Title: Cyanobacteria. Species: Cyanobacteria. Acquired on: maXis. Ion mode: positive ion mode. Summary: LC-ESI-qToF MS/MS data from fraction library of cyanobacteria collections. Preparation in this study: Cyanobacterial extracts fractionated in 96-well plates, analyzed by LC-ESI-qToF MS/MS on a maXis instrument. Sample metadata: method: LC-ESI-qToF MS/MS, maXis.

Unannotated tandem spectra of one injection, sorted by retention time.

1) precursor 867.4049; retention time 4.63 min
MZ	Int. (%)
158.963	3
343.418	4
437.192	5
453.167	100
454.170	28
455.167	15
508.111	3
686.799	4
693.408	4
768.698	3

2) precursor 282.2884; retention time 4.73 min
MZ	Int. (%)
158.126	64
184.167	100
198.183	62
207.147	51
207.224	55
212.199	65
243.905	62
247.246	57
265.264	74
266.263	57

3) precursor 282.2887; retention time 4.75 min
MZ	Int. (%)
98.062	81
109.104	100
139.109	70
170.170	84
174.137	70
179.960	77
194.942	75
207.104	88
237.102	86
280.198	78

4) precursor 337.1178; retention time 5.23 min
MZ	Int. (%)
119.084	57
209.263	51
214.962	60
253.063	74
258.042	48
275.989	55
278.120	71
297.135	63
335.182	53
335.216	100

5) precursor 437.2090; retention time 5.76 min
MZ	Int. (%)
219.070	73
226.953	63
259.179	68
261.160	89
267.890	79
294.937	100
339.703	77
361.173	75
388.847	83
396.260	63

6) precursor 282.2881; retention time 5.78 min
MZ	Int. (%)
114.085	21
115.074	20
163.054	29
184.904	22
219.170	20
231.109	25
243.134	100
245.188	25
267.105	20
280.139	21

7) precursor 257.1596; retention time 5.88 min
MZ	Int. (%)
48.075	65
119.081	69
149.129	59
181.110	60
189.160	100
195.140	71
215.146	64
223.133	66
237.142	65
255.120	75

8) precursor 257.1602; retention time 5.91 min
MZ	Int. (%)
97.101	83
135.083	93
158.975	83
178.982	78
179.114	85
213.029	86
215.993	100
223.244	83
238.081	92
254.957	95

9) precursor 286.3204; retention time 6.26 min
MZ	Int. (%)
153.002	88
159.138	84
169.102	94
196.103	96
207.164	86
220.929	92
231.006	88
243.135	98
268.295	100
284.293	96

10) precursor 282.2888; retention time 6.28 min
MZ	Int. (%)
177.181	73
207.092	64
225.976	79
234.038	75
241.152	100
248.248	79
250.164	76
261.945	70
271.904	67
272.009	69

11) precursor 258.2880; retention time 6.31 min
MZ	Int. (%)
62.951	52
107.085	51
123.001	51
123.083	52
125.103	57
157.004	57
173.156	49
215.108	51
219.023	49
256.297	100

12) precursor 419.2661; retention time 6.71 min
MZ	Int. (%)
176.112	84
188.046	79
273.848	86
274.154	80
276.178	77
334.877	79
355.863	82
395.753	86
399.006	100
417.268	96

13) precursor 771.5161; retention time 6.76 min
MZ	Int. (%)
106.957	56
213.116	54
226.953	100
229.011	52
283.228	52
441.304	56
566.896	89
569.728	52
638.723	51
638.769	48

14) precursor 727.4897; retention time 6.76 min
MZ	Int. (%)
132.981	78
158.968	90
270.967	82
315.155	80
354.310	82
362.184	78
395.219	94
419.137	86
642.372	100
659.729	78

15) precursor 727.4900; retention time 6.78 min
MZ	Int. (%)
181.124	71
211.107	79
227.937	60
287.060	67
291.063	79
307.178	63
411.907	69
462.068	64
659.973	61
725.425	100

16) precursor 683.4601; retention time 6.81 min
MZ	Int. (%)
126.046	74
188.070	87
252.990	71
353.280	100
354.299	69
592.600	68
605.200	71
614.357	66
631.815	72
634.620	66

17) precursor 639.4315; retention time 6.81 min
MZ	Int. (%)
147.001	98
360.250	76
362.839	88
411.091	84
418.872	90
439.157	78
553.298	100
595.068	78
633.547	74
636.341	92

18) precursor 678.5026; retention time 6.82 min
MZ	Int. (%)
199.085	62
247.217	100
270.967	57
301.183	74
314.272	75
330.394	65
339.222	69
354.940	72
453.263	62
454.887	80

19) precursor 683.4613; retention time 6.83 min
MZ	Int. (%)
107.966	49
123.103	62
144.074	49
215.082	45
353.287	100
353.981	51
569.021	49
578.786	56
638.930	45
680.454	45

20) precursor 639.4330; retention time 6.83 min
MZ	Int. (%)
226.950	80
272.154	100
308.258	96
311.927	80
334.175	91
390.163	83
467.269	91
501.234	80
553.282	85
570.113	85

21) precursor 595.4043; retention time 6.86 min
MZ	Int. (%)
129.068	71
155.063	81
185.078	72
199.094	62
271.164	69
314.273	68
488.215	68
506.197	85
509.274	100
569.163	69

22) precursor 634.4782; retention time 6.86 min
MZ	Int. (%)
164.956	87
177.091	100
247.199	92
309.125	74
390.257	77
436.859	87
493.215	89
554.862	77
592.993	74
632.441	89

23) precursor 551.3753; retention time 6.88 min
MZ	Int. (%)
269.115	64
277.141	61
362.934	63
369.167	64
400.164	80
414.865	69
439.153	64
465.240	100
466.249	61
549.249	61

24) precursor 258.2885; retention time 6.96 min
MZ	Int. (%)
109.102	31
132.088	33
133.098	35
134.106	41
142.093	49
178.984	36
189.164	33
207.177	50
238.010	39
256.263	100

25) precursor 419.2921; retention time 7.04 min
MZ	Int. (%)
123.098	72
138.986	100
166.090	100
188.117	73
220.076	97
288.914	68
306.147	73
315.774	77
319.157	67
349.163	90

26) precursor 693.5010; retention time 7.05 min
MZ	Int. (%)
158.963	70
220.927	69
327.226	69
420.895	70
425.908	98
435.146	72
561.780	77
581.821	69
689.541	90
691.369	100

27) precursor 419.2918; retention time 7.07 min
MZ	Int. (%)
107.966	100
216.858	74
244.135	67
250.874	67
277.178	61
282.148	71
293.131	61
307.856	64
357.073	67
369.156	71

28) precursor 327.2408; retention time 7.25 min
MZ	Int. (%)
125.056	45
190.973	48
199.041	55
229.087	49
252.228	54
265.102	47
286.279	45
294.286	53
313.155	48
325.209	100

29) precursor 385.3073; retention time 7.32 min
MZ	Int. (%)
208.962	53
236.992	47
272.092	48
285.992	69
287.145	58
345.976	48
362.658	54
370.271	54
382.274	49
383.262	100

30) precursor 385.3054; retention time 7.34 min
MZ	Int. (%)
137.077	61
244.213	67
270.312	58
273.177	100
315.216	56
337.232	69
361.733	55
365.270	65
382.207	62
383.326	64

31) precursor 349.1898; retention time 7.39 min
MZ	Int. (%)
200.045	41
221.152	40
233.108	42
270.310	100
271.318	34
280.145	43
288.935	42
292.134	40
320.770	33
347.256	59

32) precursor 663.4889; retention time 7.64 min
MZ	Int. (%)
121.029	68
263.128	59
311.249	62
311.934	56
319.214	73
332.195	54
337.231	100
350.887	54
620.425	59
661.471	65

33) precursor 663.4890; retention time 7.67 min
MZ	Int. (%)
134.976	52
141.160	61
332.148	51
470.928	52
533.858	59
545.148	67
587.741	52
601.500	54
661.268	100
661.718	62

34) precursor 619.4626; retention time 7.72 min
MZ	Int. (%)
220.924	63
226.946	100
236.129	60
313.120	69
420.907	54
456.787	65
497.507	59
506.264	54
616.421	59
616.479	68

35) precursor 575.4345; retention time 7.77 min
MZ	Int. (%)
193.121	70
226.954	70
288.919	100
354.914	87
357.216	63
360.886	70
483.564	65
498.040	62
530.723	75
544.256	62

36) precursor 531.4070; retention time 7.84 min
MZ	Int. (%)
202.094	58
211.200	67
226.953	100
234.106	77
304.912	67
345.243	64
355.833	67
452.531	64
463.186	56
511.149	67

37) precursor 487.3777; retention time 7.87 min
MZ	Int. (%)
158.963	47
202.142	30
227.168	36
259.204	32
284.913	29
286.201	34
353.146	33
440.268	37
483.809	35
485.108	100

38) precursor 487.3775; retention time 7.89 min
MZ	Int. (%)
107.970	38
119.080	31
145.922	36
159.988	33
177.118	33
330.239	33
352.907	32
353.083	41
383.145	33
485.106	100

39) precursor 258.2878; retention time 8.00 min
MZ	Int. (%)
95.082	54
111.118	55
123.110	60
139.987	54
162.110	55
175.144	65
187.176	79
201.155	100
241.193	84
256.260	57

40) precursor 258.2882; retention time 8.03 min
MZ	Int. (%)
125.101	31
137.096	32
144.038	34
163.151	35
175.144	69
176.152	73
178.990	54
214.009	32
214.918	31
256.262	100

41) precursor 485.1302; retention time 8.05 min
MZ	Int. (%)
220.945	68
278.884	66
327.147	65
341.227	63
347.198	65
399.055	60
442.217	66
464.323	69
464.369	65
482.316	100

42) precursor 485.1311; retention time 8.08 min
MZ	Int. (%)
179.067	79
203.079	87
226.944	80
248.035	91
309.847	84
313.187	100
378.136	91
482.289	96
483.331	87
483.389	98

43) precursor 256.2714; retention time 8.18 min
MZ	Int. (%)
102.096	68
116.108	82
123.115	68
130.121	100
170.118	72
189.162	68
205.144	69
231.051	69
232.134	69
237.216	71

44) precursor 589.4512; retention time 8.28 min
MZ	Int. (%)
90.978	62
158.963	57
226.945	76
308.880	59
332.167	51
355.192	60
494.923	61
540.794	52
586.377	61
587.364	100

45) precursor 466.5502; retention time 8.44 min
MZ	Int. (%)
135.051	100
136.056	52
210.920	53
295.111	51
340.298	51
353.265	63
381.324	56
426.282	54
445.240	55
447.317	57

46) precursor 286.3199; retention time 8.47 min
MZ	Int. (%)
107.073	21
111.118	23
135.058	23
170.131	25
207.090	21
209.082	22
220.927	49
268.298	32
284.291	100
284.332	28

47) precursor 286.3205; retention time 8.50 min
MZ	Int. (%)
113.129	45
139.112	60
183.775	54
268.294	100
272.141	44
284.289	51
284.332	61

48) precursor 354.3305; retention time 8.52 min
MZ	Int. (%)
99.062	7
147.082	6
295.280	8
296.279	8
313.290	52
314.288	8
331.300	100
332.303	20
333.300	8
349.309	12

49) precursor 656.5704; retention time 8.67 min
MZ	Int. (%)
144.101	22
158.958	22
162.115	15
236.147	61
237.150	16
244.947	15
428.331	27
446.348	100
447.346	21
464.176	16

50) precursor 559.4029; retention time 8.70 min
MZ	Int. (%)
158.955	73
226.948	55
284.909	64
313.162	70
354.924	70
394.265	69
425.890	54
489.323	58
514.379	100
556.367	72

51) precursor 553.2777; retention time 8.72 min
MZ	Int. (%)
158.071	83
271.259	81
286.113	69
293.203	72
398.315	97
437.441	70
486.861	81
493.847	69
518.251	69
543.871	100

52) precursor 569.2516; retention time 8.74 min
MZ	Int. (%)
226.949	56
242.930	29
294.939	39
301.211	26
362.684	32
362.925	69
430.916	100
473.246	29
520.914	29
567.578	41

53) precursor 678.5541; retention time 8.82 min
MZ	Int. (%)
226.949	39
243.153	24
286.072	24
353.281	58
440.882	30
591.462	100
592.456	35
604.483	42
627.430	28
674.807	25

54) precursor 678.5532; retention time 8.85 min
MZ	Int. (%)
183.014	27
226.949	26
305.172	25
362.915	29
363.245	41
519.375	28
591.457	100
592.458	48
593.471	34
604.491	47

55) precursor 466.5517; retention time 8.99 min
MZ	Int. (%)
90.978	100
135.054	55
136.056	54
158.963	56
193.866	53
200.946	52
242.295	53
278.911	68
385.174	53
425.153	55

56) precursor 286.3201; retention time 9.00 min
MZ	Int. (%)
162.105	49
187.103	29
197.225	29
269.110	42
284.294	100

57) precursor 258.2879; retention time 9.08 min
MZ	Int. (%)
113.057	36
178.984	52
180.982	36
188.979	40
195.146	35
230.199	31
238.139	37
249.970	34
256.263	100
256.304	57

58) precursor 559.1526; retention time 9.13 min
MZ	Int. (%)
226.950	75
233.169	57
288.918	69
316.160	67
339.212	52
362.870	56
394.227	65
424.885	100
454.014	57
556.650	59

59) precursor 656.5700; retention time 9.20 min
MZ	Int. (%)
98.862	12
144.100	19
236.147	54
237.149	15
416.838	13
428.332	38
446.343	100
447.349	32
493.382	14
651.056	12

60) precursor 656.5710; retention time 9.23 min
MZ	Int. (%)
226.950	13
236.148	57
420.218	8
428.336	16
429.334	7
446.346	100
447.357	23
448.350	7
525.404	8
654.398	8
